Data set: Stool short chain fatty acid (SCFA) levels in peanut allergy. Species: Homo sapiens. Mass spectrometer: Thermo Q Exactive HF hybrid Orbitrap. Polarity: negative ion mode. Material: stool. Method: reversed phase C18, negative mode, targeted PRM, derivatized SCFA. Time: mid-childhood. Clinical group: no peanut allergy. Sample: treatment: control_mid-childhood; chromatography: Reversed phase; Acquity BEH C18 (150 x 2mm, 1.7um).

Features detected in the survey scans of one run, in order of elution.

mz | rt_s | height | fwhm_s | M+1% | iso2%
350.859 | 563 | 4.2e3 | 9 | - | -
215.930 | 564 | 1.4e4 | 3 | - | -
420.842 | 564 | 1.3e4 | 12 | - | -
301.918 | 564 | 1.3e4 | 11 | - | -
207.836 | 564 | 1.1e4 | 10 | - | -
313.165 | 564 | 7.9e3 | 11 | - | -
464.879 | 564 | 7.6e3 | 11 | - | -
188.933 | 564 | 5.4e3 | 10 | - | -
321.943 | 564 | 4.4e3 | 6 | - | -
261.920 | 564 | 3.7e3 | 6 | - | -
165.055 | 564 | 1.2e4 | 13 | - | -
241.892 | 564 | 1.1e4 | 12 | - | -
342.214 | 564 | 1.1e4 | 5 | - | -
309.880 | 564 | 5.3e3 | 11 | - | -
213.015 | 564 | 5.2e3 | 9 | - | -
199.921 | 564 | 1.2e4 | 12 | - | -
247.924 | 564 | 1.0e4 | 11 | - | -
273.919 | 564 | 8.9e3 | 11 | - | -
189.921 | 564 | 8.4e3 | 11 | - | -
248.919 | 564 | 6.9e3 | 11 | - | -
339.143 | 564 | 6.6e3 | 8 | - | -
174.914 | 564 | 6.2e3 | 8 | - | -
185.006 | 564 | 4.7e3 | 5 | - | -
226.153 | 564 | 4.0e3 | 4 | - | -
163.897 | 565 | 8.9e3 | 11 | - | -
157.871 | 565 | 7.0e3 | 2 | - | -
377.844 | 565 | 5.1e3 | 10 | - | -
327.859 | 565 | 4.3e3 | 5 | - | -
264.909 | 565 | 4.3e3 | 9 | - | -
312.136 | 565 | 4.0e3 | 4 | - | -
205.839 | 565 | 1.1e4 | 10 | - | -
411.894 | 565 | 5.1e3 | 10 | - | -
255.822 | 565 | 5.0e3 | 10 | - | -
365.889 | 565 | 4.7e3 | 5 | - | -
273.924 | 565 | 4.4e3 | 10 | - | -
293.885 | 565 | 9.9e3 | 12 | - | -
332.077 | 565 | 7.0e3 | 3 | - | -
390.875 | 565 | 4.8e3 | 7 | - | -
219.950 | 565 | 4.8e3 | 9 | - | -
253.145 | 565 | 4.1e3 | 5 | - | -
399.067 | 565 | 2.1e4 | 3 | 19 | -
433.872 | 565 | 1.0e4 | 11 | - | -
162.019 | 565 | 6.4e3 | 6 | - | -
255.922 | 565 | 6.0e3 | 10 | - | -
449.016 | 565 | 5.6e3 | 2 | - | -
342.873 | 565 | 4.7e3 | 10 | - | -
237.898 | 565 | 4.6e3 | 9 | - | -
156.066 | 566 | 6.2e3 | 12 | - | -
426.963 | 566 | 4.5e3 | 2 | - | -
322.893 | 566 | 4.3e3 | 5 | - | -
464.955 | 566 | 3.7e3 | 1 | - | -
167.836 | 566 | 1.2e4 | 10 | - | -
169.833 | 566 | 9.6e3 | 10 | - | -
153.932 | 566 | 6.4e3 | 12 | - | -
428.961 | 566 | 4.5e3 | 3 | - | -
320.871 | 566 | 3.8e3 | 2 | - | -
199.899 | 566 | 9.5e3 | 11 | - | -
277.877 | 566 | 8.6e3 | 11 | - | -
157.871 | 566 | 5.7e3 | 4 | - | -
395.079 | 566 | 4.8e3 | 2 | - | -
184.895 | 566 | 4.5e3 | 10 | - | -
355.112 | 566 | 7.0e3 | 11 | - | -
401.886 | 566 | 5.0e3 | 11 | - | -
349.938 | 567 | 2.3e4 | 12 | - | -
280.899 | 567 | 1.3e4 | 9 | - | -
431.132 | 567 | 6.9e3 | 4 | - | -
291.884 | 567 | 5.8e3 | 10 | - | -
171.831 | 567 | 4.7e3 | 7 | - | -
215.868 | 567 | 1.2e4 | 12 | - | -
366.144 | 567 | 1.0e4 | 12 | - | -
241.882 | 567 | 9.7e3 | 11 | - | -
325.862 | 567 | 8.9e3 | 11 | - | -
267.848 | 567 | 5.7e3 | 11 | - | -
159.981 | 567 | 5.5e3 | 11 | - | -
339.100 | 567 | 4.4e3 | 3 | - | -
355.862 | 567 | 4.1e3 | 3 | - | -
417.925 | 567 | 4.1e3 | 5 | - | -
261.893 | 567 | 6.4e3 | 9 | - | -
190.947 | 567 | 5.2e3 | 10 | - | -
288.953 | 567 | 4.3e3 | 10 | - | -
356.888 | 567 | 4.1e3 | 1 | - | -
174.001 | 567 | 4.1e3 | 7 | - | -
417.117 | 568 | 6.3e3 | 2 | - | -
345.865 | 568 | 5.1e3 | 8 | - | -
324.882 | 568 | 4.8e3 | 4 | - | -
286.912 | 568 | 4.6e3 | 10 | - | -
240.903 | 568 | 3.8e3 | 5 | - | -
277.184 | 568 | 1.4e4 | 10 | - | -
244.948 | 568 | 4.1e3 | 5 | - | -
363.095 | 568 | 9.9e3 | 2 | - | -
182.899 | 568 | 9.5e3 | 12 | - | -
351.901 | 568 | 4.5e3 | 8 | - | -
391.897 | 568 | 4.3e3 | 10 | - | -
240.929 | 568 | 1.9e4 | 14 | - | -
433.128 | 568 | 1.2e4 | 12 | - | -
383.208 | 568 | 5.6e3 | 4 | - | -
495.089 | 568 | 4.2e3 | 2 | - | -
444.892 | 568 | 4.2e3 | 11 | - | -
341.180 | 568 | 4.1e3 | 3 | - | -
324.859 | 568 | 3.8e3 | 4 | - | -
368.087 | 569 | 1.9e4 | 3 | 23 | -
336.076 | 569 | 1.2e4 | 2 | - | -
213.911 | 569 | 1.1e4 | 4 | - | -
396.990 | 569 | 1.1e4 | 2 | - | -
299.160 | 569 | 6.9e3 | 11 | - | -
229.937 | 569 | 4.5e3 | 10 | - | -
167.107 | 569 | 4.0e3 | 2 | - | -
166.014 | 569 | 4.0e3 | 9 | - | -
371.154 | 569 | 2.3e4 | 11 | 21 | -
308.089 | 569 | 2.0e4 | 3 | - | -
241.145 | 569 | 6.0e3 | 7 | - | -
489.871 | 569 | 5.1e3 | 10 | - | -
173.118 | 569 | 4.9e3 | 5 | - | -
207.878 | 569 | 4.1e3 | 7 | - | -
227.129 | 569 | 6.5e3 | 2 | - | -
395.909 | 569 | 5.2e3 | 10 | - | -
214.879 | 569 | 4.0e3 | 10 | - | -
390.902 | 569 | 3.9e3 | 2 | - | -
355.159 | 570 | 1.8e4 | 3 | - | -
196.947 | 570 | 1.6e4 | 2 | - | -
362.876 | 570 | 1.5e4 | 12 | - | -
226.927 | 570 | 9.4e3 | 4 | - | -
182.977 | 570 | 8.3e3 | 12 | - | -
300.902 | 571 | 2.0e4 | 14 | - | -
443.866 | 571 | 1.6e4 | 15 | - | -
337.073 | 571 | 1.4e4 | 3 | - | -
349.049 | 571 | 1.3e4 | 1 | - | -
333.016 | 571 | 1.3e4 | 1 | - | -
341.017 | 571 | 1.0e4 | 1 | - | -
152.046 | 571 | 2.3e4 | 4 | - | -
355.171 | 571 | 2.0e4 | 4 | - | -
401.926 | 571 | 1.6e4 | 3 | - | -
212.882 | 572 | 2.1e4 | 6 | - | -
434.028 | 572 | 1.8e4 | 3 | - | -
375.098 | 572 | 2.3e4 | 5 | - | -
411.031 | 573 | 2.1e4 | 3 | - | -
382.050 | 573 | 2.1e4 | 4 | - | -
274.093 | 573 | 2.0e4 | 4 | - | -
327.139 | 573 | 2.4e4 | 4 | - | -
196.117 | 573 | 2.2e4 | 5 | - | -
450.038 | 573 | 2.0e4 | 2 | - | -
154.995 | 573 | 1.8e4 | 5 | - | -
376.014 | 573 | 1.4e4 | 5 | - | -
196.946 | 573 | 1.6e4 | 3 | - | -
442.004 | 574 | 2.2e4 | 4 | - | -
317.951 | 574 | 1.6e4 | 2 | - | -
224.999 | 574 | 2.0e4 | 1 | - | -
171.066 | 574 | 1.6e4 | 1 | - | -
350.097 | 575 | 1.1e4 | 2 | - | -
380.124 | 575 | 9.6e3 | 3 | - | -
207.984 | 575 | 4.9e3 | 2 | - | -
329.234 | 576 | 2.4e4 | 2 | 22 | -
429.153 | 576 | 1.0e4 | 2 | - | -
235.990 | 576 | 8.5e3 | 3 | - | -
254.926 | 576 | 5.5e3 | 38 | - | -
281.137 | 576 | 5.5e3 | 6 | - | -
266.131 | 576 | 8.2e3 | 2 | - | -
201.932 | 576 | 5.6e3 | 38 | - | -
334.881 | 576 | 4.6e3 | 22 | - | -
337.889 | 576 | 4.3e3 | 28 | - | -
312.136 | 576 | 1.2e4 | 3 | - | -
321.904 | 576 | 6.8e3 | 4 | - | -
186.933 | 576 | 4.3e3 | 3 | - | -
438.874 | 576 | 4.2e3 | 8 | - | -
370.066 | 576 | 4.9e3 | 2 | - | -
214.879 | 576 | 4.7e3 | 21 | - | -
323.901 | 576 | 3.8e3 | 10 | - | -
187.888 | 576 | 3.8e3 | 6 | - | -
213.015 | 576 | 3.7e3 | 3 | - | -
200.933 | 577 | 4.7e3 | 21 | - | -
350.859 | 577 | 5.4e3 | 46 | - | -
178.066 | 577 | 5.1e3 | 4 | - | -
180.923 | 577 | 4.9e3 | 31 | - | -
352.873 | 577 | 4.6e3 | 5 | - | -
183.913 | 577 | 4.5e3 | 9 | - | -
287.129 | 577 | 4.3e3 | 2 | - | -
341.143 | 578 | 1.4e4 | 6 | - | -
150.982 | 578 | 5.4e3 | 70 | - | -
195.924 | 578 | 4.8e3 | 8 | - | -
437.849 | 578 | 4.7e3 | 63 | - | -
334.912 | 578 | 4.5e3 | 10 | - | -
241.144 | 578 | 1.8e4 | 9 | - | -
235.862 | 578 | 9.6e3 | 4 | - | -
227.129 | 578 | 6.8e3 | 6 | - | -
226.918 | 578 | 5.7e3 | 46 | - | -
254.921 | 578 | 5.1e3 | 4 | - | -
207.878 | 578 | 3.8e3 | 6 | - | -
214.107 | 578 | 4.5e3 | 12 | - | -
284.925 | 578 | 3.8e3 | 5 | - | -
438.280 | 579 | 4.7e3 | 10 | - | -
230.909 | 579 | 4.1e3 | 7 | - | -
359.075 | 579 | 6.2e3 | 3 | - | -
263.890 | 579 | 4.4e3 | 13 | - | -
188.887 | 579 | 4.2e3 | 3 | - | -
154.932 | 579 | 3.8e3 | 9 | - | -
239.189 | 580 | 1.0e4 | 2 | - | -
171.980 | 580 | 8.2e3 | 4 | - | -
166.014 | 580 | 5.3e3 | 10 | - | -
322.905 | 580 | 4.8e3 | 32 | - | -
323.169 | 580 | 4.1e3 | 6 | - | -
240.911 | 580 | 4.4e3 | 8 | - | -
159.102 | 580 | 4.2e3 | 10 | - | -
161.035 | 580 | 3.9e3 | 3 | - | -
191.107 | 580 | 3.8e3 | 10 | - | -
393.850 | 581 | 3.9e3 | 7 | - | -
355.159 | 581 | 1.4e4 | 9 | - | -
239.057 | 581 | 5.3e3 | 3 | - | -
171.831 | 581 | 4.6e3 | 8 | - | -
315.833 | 581 | 4.5e3 | 8 | - | -
183.027 | 581 | 5.0e3 | 9 | - | -
259.068 | 581 | 4.3e3 | 2 | - | -
356.888 | 581 | 4.1e3 | 6 | - | -
235.863 | 582 | 7.3e3 | 4 | - | -
287.913 | 582 | 4.4e3 | 2 | - | -
156.894 | 582 | 4.3e3 | 10 | - | -
180.041 | 582 | 4.3e3 | 8 | - | -
207.984 | 582 | 3.7e3 | 13 | - | -
351.901 | 583 | 4.5e3 | 19 | - | -
432.086 | 583 | 8.2e3 | 3 | - | -
309.870 | 583 | 4.1e3 | 8 | - | -
174.915 | 583 | 4.0e3 | 1 | - | -
181.016 | 583 | 5.1e3 | 14 | - | -
175.968 | 583 | 4.7e3 | 23 | - | -
234.158 | 583 | 4.3e3 | 42 | - | -
437.276 | 583 | 1.9e4 | 14 | - | -
157.872 | 583 | 6.8e3 | 6 | - | -
196.885 | 583 | 4.6e3 | 7 | - | -
184.895 | 583 | 4.2e3 | 11 | - | -
315.074 | 584 | 2.0e4 | 3 | - | -
440.133 | 584 | 1.6e4 | 3 | 24 | -
235.990 | 584 | 9.4e3 | 10 | - | -
174.996 | 584 | 5.9e3 | 15 | - | -
297.244 | 584 | 5.3e3 | 10 | - | -
187.888 | 584 | 3.8e3 | 2 | - | -
429.067 | 584 | 6.2e3 | 2 | - | -
343.122 | 584 | 4.6e3 | 8 | - | -
244.948 | 584 | 4.0e3 | 57 | - | -
476.110 | 584 | 3.9e3 | 1 | - | -
410.861 | 584 | 3.7e3 | 3 | - | -
229.145 | 584 | 7.7e3 | 5 | - | -
157.871 | 584 | 5.0e3 | 3 | - | -
198.079 | 584 | 4.3e3 | 18 | - | -
196.947 | 584 | 1.3e4 | 20 | - | -
352.873 | 584 | 4.1e3 | 12 | - | -
228.960 | 584 | 3.8e3 | 3 | - | -
308.089 | 585 | 1.1e4 | 2 | - | -
181.086 | 585 | 4.2e3 | 12 | - | -
344.066 | 585 | 4.3e3 | 2 | - | -
488.082 | 585 | 4.2e3 | 7 | - | -
213.918 | 585 | 3.9e3 | 10 | - | -
422.082 | 586 | 7.9e3 | 3 | - | -
432.866 | 586 | 3.7e3 | 7 | - | -
343.159 | 586 | 1.9e4 | 4 | 16 | -
190.947 | 586 | 6.5e3 | 22 | - | -
411.894 | 586 | 5.6e3 | 31 | - | -
166.926 | 586 | 3.8e3 | 3 | - | -
215.010 | 586 | 2.4e4 | 1 | - | -
192.041 | 586 | 1.1e4 | 4 | - | -
306.035 | 586 | 7.1e3 | 4 | - | -
431.229 | 586 | 5.6e3 | 2 | - | -
222.983 | 587 | 3.8e3 | 3 | - | -
157.871 | 587 | 6.1e3 | 2 | - | -
322.893 | 587 | 4.4e3 | 10 | - | -
334.912 | 587 | 4.1e3 | 10 | - | -
178.066 | 587 | 4.1e3 | 5 | - | -
393.850 | 587 | 4.0e3 | 3 | - | -
365.889 | 588 | 4.4e3 | 13 | - | -
360.173 | 588 | 8.7e3 | 2 | - | -
273.924 | 588 | 5.4e3 | 14 | - | -
387.876 | 588 | 5.1e3 | 15 | - | -
314.851 | 588 | 3.9e3 | 16 | - | -
336.045 | 589 | 1.5e4 | 3 | - | -
309.880 | 589 | 5.8e3 | 23 | - | -
471.243 | 589 | 4.4e3 | 3 | - | -
162.982 | 589 | 4.4e3 | 78 | - | -
345.172 | 589 | 4.4e3 | 7 | - | -
320.871 | 589 | 4.0e3 | 4 | - | -
241.914 | 589 | 3.8e3 | 11 | - | -
157.871 | 589 | 5.9e3 | 3 | - | -
267.144 | 589 | 5.4e3 | 16 | - | -
183.027 | 589 | 4.9e3 | 26 | - | -
237.898 | 589 | 4.7e3 | 45 | - | -
161.913 | 589 | 4.4e3 | 26 | - | -
324.859 | 589 | 4.2e3 | 16 | - | -
286.970 | 589 | 3.8e3 | 1 | - | -
453.286 | 590 | 2.3e4 | 2 | 31 | -
183.913 | 590 | 5.2e3 | 5 | - | -
407.281 | 590 | 9.1e3 | 3 | - | -
447.128 | 590 | 7.4e3 | 3 | - | -
207.051 | 590 | 4.4e3 | 5 | - | -
159.102 | 590 | 4.8e3 | 18 | - | -
475.268 | 590 | 4.6e3 | 2 | - | -
199.097 | 590 | 4.1e3 | 4 | - | -
461.144 | 591 | 5.8e3 | 2 | - | -
240.911 | 591 | 4.7e3 | 16 | - | -
166.926 | 591 | 4.3e3 | 9 | - | -
369.925 | 591 | 3.7e3 | 2 | - | -
379.983 | 591 | 1.7e4 | 3 | - | -
369.954 | 591 | 6.0e3 | 3 | - | -
163.051 | 591 | 4.6e3 | 2 | - | -
188.887 | 591 | 3.7e3 | 7 | - | -
443.096 | 591 | 1.2e4 | 3 | - | -
272.026 | 591 | 1.0e4 | 3 | - | -
254.176 | 591 | 5.8e3 | 2 | - | -
307.875 | 591 | 4.6e3 | 18 | - | -
367.927 | 591 | 4.1e3 | 2 | - | -
327.860 | 591 | 4.0e3 | 2 | - | -
236.104 | 591 | 3.7e3 | 12 | - | -
429.117 | 592 | 1.1e4 | 3 | 33 | -
284.925 | 592 | 4.4e3 | 23 | - | -
266.151 | 592 | 1.6e4 | 20 | - | -
157.872 | 592 | 7.0e3 | 3 | - | -
230.766 | 592 | 3.8e3 | 8 | - | -
355.123 | 592 | 4.0e3 | 4 | - | -
324.882 | 593 | 4.7e3 | 74 | - | -
407.188 | 593 | 4.3e3 | 7 | - | -
252.884 | 593 | 4.0e3 | 18 | - | -
214.107 | 593 | 4.0e3 | 10 | - | -
382.862 | 593 | 3.7e3 | 9 | - | -
297.244 | 593 | 4.7e3 | 2 | - | -
371.154 | 594 | 2.1e4 | 10 | 23 | -
329.160 | 594 | 4.2e3 | 5 | - | -
333.136 | 594 | 1.1e4 | 15 | - | -
157.872 | 594 | 6.6e3 | 4 | - | -
190.888 | 594 | 5.4e3 | 29 | - | -
384.082 | 594 | 1.0e4 | 3 | - | -
197.060 | 594 | 5.0e3 | 3 | - | -
489.871 | 594 | 4.3e3 | 28 | - | -
186.914 | 594 | 4.0e3 | 4 | - | -
184.897 | 594 | 3.9e3 | 2 | - | -
207.878 | 595 | 3.9e3 | 11 | - | -
438.874 | 595 | 4.4e3 | 19 | - | -
309.870 | 595 | 4.0e3 | 15 | - | -
150.946 | 596 | 4.4e3 | 32 | - | -
297.244 | 596 | 4.3e3 | 2 | - | -
277.907 | 596 | 3.7e3 | 3 | - | -
410.861 | 596 | 3.7e3 | 4 | - | -
185.074 | 597 | 4.4e3 | 2 | - | -
171.831 | 597 | 6.6e3 | 7 | - | -
365.889 | 597 | 6.3e3 | 13 | - | -
248.891 | 597 | 3.7e3 | 18 | - | -
312.136 | 597 | 4.1e3 | 2 | - | -
260.068 | 597 | 4.1e3 | 2 | - | -
381.192 | 597 | 4.7e3 | 4 | - | -
387.115 | 597 | 3.8e3 | 10 | - | -
431.229 | 597 | 3.7e3 | 2 | - | -
341.143 | 598 | 1.1e4 | 4 | - | -
320.871 | 598 | 4.2e3 | 8 | - | -
184.897 | 598 | 4.2e3 | 2 | - | -
254.906 | 598 | 4.2e3 | 20 | - | -
355.862 | 598 | 4.3e3 | 7 | - | -
352.872 | 598 | 4.0e3 | 6 | - | -
209.833 | 598 | 3.9e3 | 3 | - | -
235.991 | 598 | 8.7e3 | 3 | - | -
174.997 | 598 | 5.6e3 | 8 | - | -
157.872 | 598 | 5.5e3 | 3 | - | -
213.918 | 598 | 4.1e3 | 11 | - | -
266.079 | 599 | 1.4e4 | 2 | - | -
343.122 | 599 | 3.8e3 | 3 | - | -
297.245 | 599 | 6.5e3 | 5 | - | -
325.289 | 599 | 4.3e3 | 5 | - | -
324.859 | 599 | 3.7e3 | 6 | - | -
463.896 | 599 | 3.7e3 | 6 | - | -
331.080 | 599 | 5.3e3 | 2 | - | -
318.952 | 599 | 4.2e3 | 8 | - | -
251.126 | 600 | 1.4e4 | 3 | - | -
171.831 | 600 | 4.1e3 | 5 | - | -
382.862 | 601 | 4.0e3 | 2 | - | -
329.176 | 601 | 1.7e4 | 3 | 20 | -
375.182 | 601 | 6.8e3 | 3 | - | -
307.087 | 601 | 4.3e3 | 2 | - | -
295.882 | 601 | 4.1e3 | 10 | - | -
198.966 | 601 | 3.7e3 | 4 | - | -
235.862 | 601 | 8.9e3 | 20 | - | -
421.081 | 601 | 5.6e3 | 3 | - | -
157.872 | 601 | 5.6e3 | 5 | - | -
237.908 | 601 | 3.9e3 | 11 | - | -
299.160 | 602 | 1.3e4 | 18 | - | -
196.946 | 602 | 1.2e4 | 10 | - | -
345.171 | 602 | 6.6e3 | 3 | - | -
345.156 | 602 | 6.2e3 | 5 | - | -
353.093 | 602 | 4.0e3 | 2 | - | -
300.152 | 602 | 9.3e3 | 13 | - | -
297.062 | 602 | 6.5e3 | 24 | - | -
382.131 | 602 | 5.1e3 | 32 | - | -
198.079 | 602 | 4.8e3 | 6 | - | -
287.913 | 602 | 3.8e3 | 6 | - | -
180.041 | 602 | 3.7e3 | 5 | - | -
278.188 | 602 | 4.9e3 | 57 | - | -
437.071 | 602 | 4.3e3 | 7 | - | -
207.878 | 602 | 3.8e3 | 7 | - | -
434.132 | 603 | 5.1e3 | 19 | - | -
385.868 | 603 | 3.7e3 | 3 | - | -
214.107 | 603 | 4.1e3 | 8 | - | -
159.886 | 603 | 4.1e3 | 5 | - | -
427.111 | 603 | 5.9e3 | 17 | - | -
171.027 | 603 | 5.5e3 | 19 | - | -
273.924 | 603 | 4.4e3 | 20 | - | -
332.932 | 603 | 3.9e3 | 3 | - | -
443.169 | 604 | 7.3e3 | 3 | - | -
